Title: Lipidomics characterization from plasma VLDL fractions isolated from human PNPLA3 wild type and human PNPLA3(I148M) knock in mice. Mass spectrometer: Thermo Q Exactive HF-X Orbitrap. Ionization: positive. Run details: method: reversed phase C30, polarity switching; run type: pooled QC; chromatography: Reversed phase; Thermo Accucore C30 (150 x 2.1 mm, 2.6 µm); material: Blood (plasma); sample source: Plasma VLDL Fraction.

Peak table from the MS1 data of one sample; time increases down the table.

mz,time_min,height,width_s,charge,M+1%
243.2108,21.74,8.5e5,5,-,-
601.5195,21.74,8.3e5,9,-,-
606.5523,21.74,4.7e5,4,-,-
685.6962,21.74,4.6e5,6,-,-
413.2662,21.74,4.4e5,12,-,-
215.0790,21.74,3.9e5,13,-,-
215.1795,21.74,3.2e5,4,-,-
549.4815,21.75,4.2e5,20,-,-
970.0024,21.75,4.0e5,14,-,-
562.5751,21.75,3.6e5,4,-,-
575.5038,21.77,8.0e5,7,-,-
406.3293,21.77,4.4e5,13,-,-
934.8245,21.77,4.2e5,4,-,-
246.1012,21.77,4.1e5,17,-,-
769.6925,21.77,3.9e5,9,-,-
739.5735,21.78,4.4e5,11,-,-
884.8063,21.78,3.4e5,6,-,-
341.2662,21.78,2.7e5,4,-,-
1069.0834,21.80,4.8e5,13,-,-
364.3419,21.80,4.1e5,37,-,-
1041.0507,21.80,3.9e5,14,-,-
695.6924,21.80,3.3e5,14,-,-
814.7144,21.80,3.0e5,9,-,-
1084.0743,21.81,3.6e5,8,-,-
989.8625,21.81,3.0e5,5,-,-
1007.8632,21.83,5.4e5,13,-,-
299.1097,21.83,4.2e5,12,-,-
982.0381,21.83,4.0e5,10,-,-
215.1255,21.83,3.6e5,7,-,-
766.7186,21.83,2.9e5,5,-,-
940.8326,21.84,5.3e5,16,1,80
213.1097,21.84,3.7e5,7,-,-
709.6133,21.84,3.7e5,14,-,-
680.5782,21.84,3.2e5,6,-,-
718.7273,21.86,1.0e6,84,-,-
664.6034,21.86,9.6e5,10,-,-
875.7525,21.86,6.1e5,10,1,52
237.0958,21.86,5.9e5,86,-,-
1072.0608,21.86,4.8e5,7,-,-
350.2664,21.86,4.8e5,13,-,-
895.7725,21.86,4.7e5,4,-,-
765.7200,21.86,3.6e5,10,-,-
961.8539,21.86,3.6e5,5,-,-
227.1002,21.86,3.2e5,6,-,-
517.5097,21.86,2.5e5,6,-,-
942.8487,21.87,5.2e5,7,-,-
275.1229,21.87,4.1e5,14,-,-
658.5106,21.87,4.0e5,22,-,-
770.6922,21.87,3.7e5,9,-,-
1112.1041,21.87,3.2e5,4,-,-
1029.0149,21.87,3.1e5,11,-,-
226.0991,21.87,3.1e5,5,-,-
207.0853,21.87,2.9e5,9,-,-
409.3120,21.87,2.7e5,8,-,-
978.8494,21.89,9.0e5,8,1,86
914.8183,21.89,7.0e5,8,1,57
941.9726,21.89,5.2e5,36,-,-
924.9675,21.89,4.0e5,6,-,-
927.9218,21.89,4.0e5,6,-,-
1124.1396,21.89,3.8e5,6,-,-
717.6131,21.89,3.8e5,5,-,-
748.5259,21.89,3.8e5,11,-,-
914.9437,21.89,3.6e5,15,-,-
771.6730,21.89,3.4e5,13,-,-
351.3295,21.89,3.3e5,14,-,-
685.4361,21.89,3.2e5,8,-,-
443.1832,21.89,3.1e5,8,-,-
739.5992,21.89,3.1e5,5,-,-
726.6109,21.89,3.1e5,7,-,-
743.6779,21.89,2.7e5,5,-,-
393.3329,21.89,2.7e5,6,-,-
546.2851,21.90,4.4e5,17,-,-
778.7842,21.90,4.2e5,12,-,-
1035.0768,21.90,3.0e5,4,-,-
664.6444,21.91,3.2e5,16,-,-
1288.9466,21.91,2.8e5,8,-,-
760.7552,21.93,5.3e5,10,-,-
925.9754,21.93,4.1e5,15,-,-
590.6065,21.93,3.5e5,23,-,-
1037.0922,21.93,3.3e5,8,-,-
533.5411,21.94,9.4e5,36,1,37
952.8335,21.94,8.1e5,6,1,86
1338.1915,21.94,7.8e5,4,-,-
213.1597,21.94,7.2e5,131,-,-
610.5956,21.94,6.9e5,17,-,-
732.7233,21.94,6.3e5,27,-,-
629.6348,21.94,5.7e5,73,-,-
350.2980,21.94,5.5e5,29,-,-
1337.1869,21.94,5.5e5,3,-,-
719.6496,21.94,4.9e5,7,-,-
527.4350,21.94,4.6e5,28,-,-
538.5086,21.94,4.4e5,8,-,-
789.7864,21.94,4.2e5,15,-,-
708.7048,21.94,3.9e5,14,-,-
283.2125,21.94,3.7e5,3,-,-
699.7121,21.94,3.5e5,5,-,-
596.5793,21.94,3.3e5,28,-,-
455.3773,21.94,3.1e5,16,-,-
536.5051,21.94,3.0e5,7,-,-
727.7445,21.94,3.0e5,6,-,-
